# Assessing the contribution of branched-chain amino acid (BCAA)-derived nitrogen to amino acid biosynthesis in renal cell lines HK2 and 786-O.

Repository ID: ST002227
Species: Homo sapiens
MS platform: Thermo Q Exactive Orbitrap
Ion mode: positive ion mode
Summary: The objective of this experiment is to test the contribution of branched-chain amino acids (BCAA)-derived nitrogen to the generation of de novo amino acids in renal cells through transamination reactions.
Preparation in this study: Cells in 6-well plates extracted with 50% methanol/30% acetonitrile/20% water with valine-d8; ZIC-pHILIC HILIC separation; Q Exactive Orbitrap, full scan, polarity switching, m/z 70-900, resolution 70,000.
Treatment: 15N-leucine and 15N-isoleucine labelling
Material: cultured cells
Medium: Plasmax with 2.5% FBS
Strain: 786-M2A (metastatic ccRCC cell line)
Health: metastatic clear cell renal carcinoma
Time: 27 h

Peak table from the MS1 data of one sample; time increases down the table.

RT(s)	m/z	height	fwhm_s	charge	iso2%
595	245.149	1.6e5	13	-	-
595	157.083	1.2e5	25	-	-
596	142.122	2.4e5	18	-	-
596	172.132	1.7e5	13	-	-
596	97.039	1.5e5	16	-	-
596	131.081	9.0e4	9	-	-
597	263.073	2.0e5	31	-	-
597	207.158	1.4e5	10	-	-
597	217.129	8.7e4	11	-	-
599	162.112	7.6e5	11	-	-
599	95.060	2.3e5	15	-	-
599	156.096	2.1e5	8	-	-
599	109.101	1.5e5	13	-	-
599	220.169	8.7e4	8	-	-
600	147.069	9.0e5	8	-	-
600	147.056	5.3e5	8	-	-
600	111.074	4.7e5	18	-	-
600	130.043	4.5e5	14	-	-
600	258.150	3.9e5	9	-	-
600	205.143	3.8e5	45	-	-
600	130.033	3.8e5	6	-	-
600	90.091	2.6e5	34	-	-
600	244.117	1.9e5	8	-	-
600	570.455	1.8e5	10	-	-
600	239.148	1.6e5	15	-	-
600	253.014	9.6e4	21	-	-
601	104.107	9.0e5	9	-	-
601	136.021	7.1e5	666	-	-
601	147.094	6.1e5	16	-	-
601	147.067	4.9e5	16	-	-
601	99.055	2.7e5	40	-	-
601	212.105	2.5e5	10	-	-
601	146.092	2.2e5	14	-	-
601	139.050	1.8e5	34	-	-
601	89.071	1.8e5	11	-	-
601	129.127	1.6e5	14	-	-
601	258.070	1.4e5	6	-	-
601	237.169	9.8e4	15	-	-
602	191.040	1.0e6	15	-	-
602	448.141	8.8e5	13	1	-
602	88.075	7.5e5	25	-	-
602	131.047	5.7e5	15	-	-
602	147.089	3.4e5	11	-	-
602	388.226	2.0e5	19	-	-
604	147.081	9.9e5	14	-	-
604	152.031	5.6e5	15	-	-
604	359.090	3.5e5	11	-	-
604	346.030	3.0e5	6	-	-
604	147.052	1.8e5	13	-	-
604	315.126	1.7e5	7	-	-
605	130.044	8.4e5	15	1	-
605	380.145	4.6e5	13	-	-
605	185.032	4.3e5	14	-	-
605	130.008	2.7e5	10	-	-
605	102.074	2.4e5	10	-	-
605	512.414	1.8e5	23	-	-
605	193.058	1.8e5	9	-	-
606	151.047	1.0e6	15	-	-
606	358.163	7.4e5	14	-	-
606	142.159	5.2e5	50	-	-
606	102.055	5.2e5	16	-	-
606	136.112	4.6e5	54	-	-
606	132.101	3.8e5	14	-	-
606	367.163	3.7e5	26	-	-
606	130.035	3.4e5	13	-	-
606	164.066	2.7e5	24	-	-
606	527.140	1.7e5	6	-	-
606	337.108	9.7e4	11	-	-
606	112.039	8.7e4	16	-	-
607	402.126	4.8e5	18	-	-
607	237.910	2.9e5	10	-	-
607	538.161	2.1e5	13	-	-
607	130.091	2.0e5	6	-	-
607	189.123	1.8e5	11	-	-
607	130.067	1.1e5	10	-	-
609	155.042	5.7e5	15	-	-
609	130.033	3.4e5	8	-	-
609	193.143	3.2e5	51	-	-
609	130.010	2.7e5	14	-	-
609	130.086	2.1e5	21	-	-
609	131.055	2.0e5	13	-	-
609	222.169	1.9e5	26	-	-
609	427.153	1.8e5	20	-	-
609	148.060	1.7e5	10	-	-
610	172.115	8.7e5	51	-	-
610	104.107	7.4e5	10	-	-
610	134.057	2.1e5	11	-	-
610	237.195	1.5e5	29	-	-
611	88.075	7.4e5	11	-	-
611	132.092	5.3e5	8	-	-
611	130.065	4.4e5	8	-	-
611	332.184	3.6e5	38	-	-
611	317.192	2.8e5	8	-	-
611	213.021	2.7e5	19	-	-
611	177.024	2.2e5	15	-	-
611	526.429	1.9e5	6	-	-
611	151.032	1.8e5	23	-	-
611	130.036	1.7e5	11	-	-
611	350.325	1.4e5	41	-	-
611	87.055	1.4e5	13	-	-
611	199.180	1.4e5	6	-	-
612	117.091	1.1e5	36	-	-
612	167.106	1.0e5	13	-	-
612	388.110	9.2e4	8	-	-
612	364.341	9.2e4	16	-	-
612	233.149	8.8e4	9	-	-
614	98.984	7.1e5	8	-	-
614	288.224	5.0e5	50	-	-
614	251.069	3.0e5	14	-	-
614	537.164	2.4e5	20	-	-
614	344.226	1.2e5	11	-	-
614	247.165	1.2e5	40	-	-
614	145.979	1.2e5	24	-	-
614	101.107	1.1e5	19	-	-
614	254.993	1.1e5	26	-	-
615	177.054	2.8e5	19	-	-
615	191.163	2.1e5	28	-	-
615	131.081	1.6e5	16	-	-
615	468.388	1.5e5	30	-	-
615	170.096	1.4e5	15	-	-
615	232.039	1.2e5	11	-	-
615	236.149	1.1e5	13	-	-
615	89.059	1.1e5	39	-	-
615	413.264	9.4e4	15	-	-
615	109.064	9.1e4	13	-	-
616	172.096	2.2e5	40	-	-
616	310.234	2.0e5	15	-	-
616	320.242	2.0e5	35	-	-
616	256.165	2.0e5	43	-	-
616	132.119	1.7e5	18	-	-
616	408.367	1.5e5	20	-	-
616	138.066	1.4e5	34	-	-
616	277.198	1.3e5	19	-	-
616	173.091	9.7e4	11	-	-
616	333.188	8.9e4	13	-	-
616	143.039	8.6e4	6	-	-
617	416.054	2.0e5	10	-	-
617	309.202	1.9e5	10	-	-
617	418.051	1.7e5	10	-	-
617	105.953	1.7e5	26	-	-
617	170.117	1.5e5	36	-	-
617	202.921	1.4e5	15	-	-
617	188.211	1.2e5	20	-	-
617	103.086	1.1e5	20	-	-
617	188.127	9.5e4	14	-	-
617	364.701	9.4e4	11	-	-
617	168.945	9.4e4	9	-	-
617	150.037	9.1e4	14	-	-
619	128.953	8.4e5	15	-	-
619	156.138	3.3e5	38	-	-
619	105.067	2.8e5	6	-	-
619	234.917	2.1e5	13	-	-
619	328.185	1.9e5	9	-	-
619	242.157	1.5e5	15	-	-
619	462.145	1.5e5	21	-	-
619	289.255	1.5e5	21	-	-
619	306.245	1.4e5	4	-	-
619	107.070	1.3e5	29	-	-
619	335.156	1.3e5	10	-	-
619	148.096	1.1e5	17	-	-
619	275.257	1.1e5	10	-	-
619	274.909	1.0e5	11	-	-
619	250.987	9.5e4	11	-	-
619	112.050	8.8e4	8	-	-
619	348.027	8.5e4	9	-	-
619	144.138	8.4e4	9	-	-
620	88.075	6.1e5	6	-	-
620	128.070	2.7e5	20	-	-
620	430.070	1.2e5	15	-	-
620	128.106	1.2e5	15	-	-
620	187.998	1.2e5	24	-	-
620	125.090	1.1e5	19	-	-
620	215.023	1.1e5	9	-	-
620	158.096	1.0e5	15	-	-
620	193.003	9.8e4	8	-	-
620	82.052	9.8e4	9	-	-
620	197.153	9.1e4	15	-	-
620	141.091	9.1e4	6	-	-
620	159.065	9.0e4	13	-	-
620	180.101	9.0e4	6	-	-
620	612.179	8.8e4	8	-	-
621	180.044	3.1e5	34	-	-
621	246.180	2.5e5	13	-	-
621	234.133	1.8e5	14	-	-
621	298.095	1.8e5	22	-	-
621	125.107	1.8e5	21	-	-
621	115.094	1.7e5	23	-	-
621	202.179	1.6e5	24	-	-
621	163.053	1.5e5	14	-	-
621	165.113	1.4e5	19	-	-
621	280.164	1.3e5	13	-	-
621	193.094	1.3e5	11	-	-
621	190.118	1.3e5	10	-	-
621	193.133	1.2e5	30	-	-
621	306.253	1.2e5	9	-	-
621	300.200	1.1e5	14	-	-
621	237.169	1.1e5	10	-	-
621	227.102	1.0e5	36	-	-
621	160.180	9.5e4	15	-	-
621	264.158	9.5e4	13	-	-
621	376.268	9.4e4	9	-	-
621	225.134	9.2e4	11	-	-
621	235.153	9.2e4	9	-	-
621	365.201	8.7e4	8	-	-
622	146.165	9.1e5	40	-	-
622	200.172	5.6e5	53	-	-
622	374.035	3.4e5	6	-	-
622	105.067	3.2e5	6	-	-
622	106.086	2.5e5	23	-	-
622	127.086	1.9e5	28	-	-
622	424.362	1.8e5	23	-	-
622	223.095	1.2e5	14	-	-
622	155.117	1.2e5	15	-	-
622	157.097	1.2e5	14	-	-
622	316.161	9.8e4	6	-	-
622	143.081	9.8e4	8	-	-
622	220.177	9.3e4	8	-	-
624	235.912	1.1e6	53	-	-
624	281.094	6.0e5	10	-	-
624	491.178	4.8e5	6	-	-
624	275.103	4.2e5	8	-	-
624	140.010	3.9e5	45	-	-
624	296.065	2.9e5	8	-	-
624	313.174	2.9e5	30	-	-
624	666.129	2.8e5	14	1	-
624	301.141	2.7e5	15	-	-
624	212.126	2.5e5	9	-	-
624	452.393	1.7e5	11	-	-
624	240.170	1.6e5	10	-	-
624	221.078	1.5e5	10	-	-
624	369.004	1.5e5	10	-	-
624	145.097	1.4e5	14	-	-
624	527.432	1.3e5	9	-	-
624	432.067	1.3e5	14	-	-
624	262.143	1.1e5	8	-	-
624	84.063	1.1e5	9	-	-
624	228.268	1.1e5	39	-	-
624	156.101	1.0e5	6	-	-
624	212.111	1.0e5	6	-	-
624	261.159	9.6e4	9	-	-
625	139.017	1.2e6	46	-	-
625	102.055	6.3e5	5	-	-
625	145.985	5.3e5	45	-	-
625	220.081	5.2e5	14	-	-
625	261.120	5.0e5	25	-	-
625	367.163	2.8e5	6	-	-
625	156.070	2.1e5	9	-	-
625	342.201	2.1e5	9	-	-
625	122.081	1.9e5	18	-	-
625	261.143	1.9e5	9	-	-
625	212.010	1.4e5	15	-	-
625	353.050	1.2e5	11	-	-
625	164.136	1.2e5	21	-	-
625	385.316	1.2e5	6	-	-
625	383.216	1.2e5	8	-	-
625	228.122	1.1e5	14	-	-
626	315.157	1.0e6	11	-	-
626	101.059	8.4e5	6	-	-
626	348.069	7.9e5	15	-	-
626	352.054	6.1e5	21	-	-
626	270.147	4.0e5	10	-	-
626	329.172	3.4e5	9	-	-
626	681.117	2.5e5	12	-	-
626	194.048	2.2e5	9	-	-
626	377.202	2.2e5	6	-	-
626	212.108	2.1e5	9	-	-
626	345.126	2.0e5	5	-	-
626	248.034	1.9e5	10	-	-
626	251.174	1.9e5	24	-	-
626	257.148	1.6e5	14	-	-
626	168.068	9.4e4	11	-	-
627	117.067	1.0e6	6	-	-
627	191.110	5.0e5	18	-	-
627	258.123	4.8e5	9	-	-
627	380.335	2.1e5	14	-	-
627	94.065	1.9e5	12	-	-
627	260.221	1.8e5	16	-	-
629	100.075	7.7e5	11	-	-
629	135.101	5.7e5	98	-	-
629	366.143	5.4e5	7	-	-
629	308.141	5.3e5	9	-	-
629	306.074	4.4e5	16	-	-
629	304.161	2.6e5	6	-	-
629	323.143	2.5e5	10	-	-
629	389.177	2.5e5	10	-	-
629	306.180	2.2e5	10	-	-
629	349.066	2.0e5	14	-	-
630	76.039	9.2e5	10	-	-
630	212.105	6.7e5	18	-	-
630	162.021	6.6e5	14	-	-
630	245.058	6.5e5	13	-	-
630	501.167	4.0e5	9	-	-
630	212.080	3.4e5	9	-	-
630	77.271	1.3e5	7	-	-
630	85.040	1.2e5	6	-	-
630	85.039	1.1e5	10	-	-
631	616.170	1.2e6	9	1	-
631	638.153	8.2e5	10	1	-
631	76.020	6.9e5	11	-	-
631	234.055	4.9e5	11	-	-
631	149.067	3.9e5	5	-	-
631	291.064	3.9e5	13	-	-
631	290.079	3.3e5	10	-	-
631	386.191	3.2e5	13	-	-
631	177.032	2.1e5	13	-	-
631	100.021	1.4e5	7	-	-
632	77.021	6.3e5	13	-	-
632	76.019	4.1e5	11	-	-
632	347.042	3.9e5	14	-	-
632	659.135	3.8e5	14	-	-
632	230.185	3.7e5	13	-	-
632	220.181	2.9e5	37	-	-
634	308.114	6.6e5	14	-	-
634	142.032	4.0e5	10	-	-
634	91.988	1.0e5	21	-	-
635	148.008	8.3e5	10	-	-
635	130.043	7.4e5	15	-	-
635	190.070	7.3e5	13	-	-
635	149.075	6.0e5	13	-	-
635	130.056	4.5e5	11	-	-
635	149.106	4.5e5	5	-	-
635	130.089	4.2e5	11	-	-
635	125.070	3.6e5	13	-	-
635	660.135	3.4e5	11	-	-
635	130.059	2.9e5	6	-	-
636	227.033	5.9e5	13	-	-
637	189.086	6.8e5	14	-	-
637	172.060	6.7e5	18	-	-
637	88.075	6.7e5	18	-	-
639	170.042	8.3e5	16	-	-
639	361.171	1.8e5	11	-	-
639	354.284	1.5e5	10	-	-
639	295.113	1.4e5	8	-	-
640	130.044	1.0e6	11	-	-
640	148.070	9.2e5	15	-	-
640	192.024	7.9e5	20	-	-
641	686.095	9.4e5	14	-	-
641	252.107	5.5e5	11	-	-
641	384.547	3.9e5	8	-	-
641	104.055	3.8e5	13	-	-
641	130.091	3.0e5	5	-	-
641	151.064	1.8e5	11	-	-
641	474.060	1.4e5	15	-	-
641	86.044	1.1e5	8	-	-
642	136.061	1.2e6	18	-	-
642	80.049	3.9e5	6	-	-
642	137.058	2.7e5	8	-	-
642	268.059	2.6e5	19	-	-
642	526.429	2.5e5	8	-	-
642	306.180	2.2e5	8	-	-
642	82.052	9.0e4	49	-	-
644	195.087	9.3e5	49	-	-
644	428.035	6.3e5	13	-	-
644	148.046	6.3e5	21	-	-
644	106.086	2.9e5	6	-	-
644	242.059	2.7e5	13	-	-
644	171.039	2.6e5	11	-	-
644	212.124	2.5e5	23	-	-
644	226.037	2.3e5	15	-	-
644	335.063	1.1e5	11	-	-
645	98.984	8.4e5	15	-	-
645	260.026	4.6e5	11	-	-
645	212.064	4.0e5	9	-	-
645	130.065	3.4e5	6	-	-
645	212.081	3.3e5	24	-	-
645	524.056	3.2e5	10	-	-
645	431.118	2.7e5	6	-	-
645	523.145	2.6e5	8	-	-
645	148.035	2.0e5	10	-	-
645	545.127	9.5e4	8	-	-
646	213.093	6.1e5	43	-	-
646	196.080	6.0e5	45	-	-
646	320.036	5.2e5	11	-	-
646	687.096	4.3e5	11	-	-
646	254.018	4.0e5	10	-	-
646	270.147	3.7e5	25	-	-
646	195.002	3.0e5	8	-	-
646	495.100	2.1e5	9	-	-
646	193.021	1.9e5	20	-	-
646	453.099	1.8e5	8	-	-
648	272.171	8.8e5	16	1	-
648	130.159	5.9e5	130	-	-
648	344.065	5.2e5	10	-	-
648	409.139	2.5e5	5	-	-
648	173.020	2.2e5	11	-	-
648	148.111	1.8e5	6	-	-
648	319.039	1.4e5	5	-	-
648	408.366	1.4e5	6	-	-
648	195.083	1.4e5	11	-	-
648	471.113	1.3e5	8	-	-
649	449.131	1.1e6	9	1	-
649	315.157	8.9e5	23	-	-
649	249.107	2.2e5	8	-	-
649	239.148	2.1e5	10	-	-
649	423.181	2.1e5	20	-	-
649	438.200	1.8e5	5	-	-
649	237.169	1.8e5	9	-	-
649	257.148	1.4e5	9	-	-
650	244.165	6.4e5	14	1	-
650	112.050	4.5e5	13	-	-
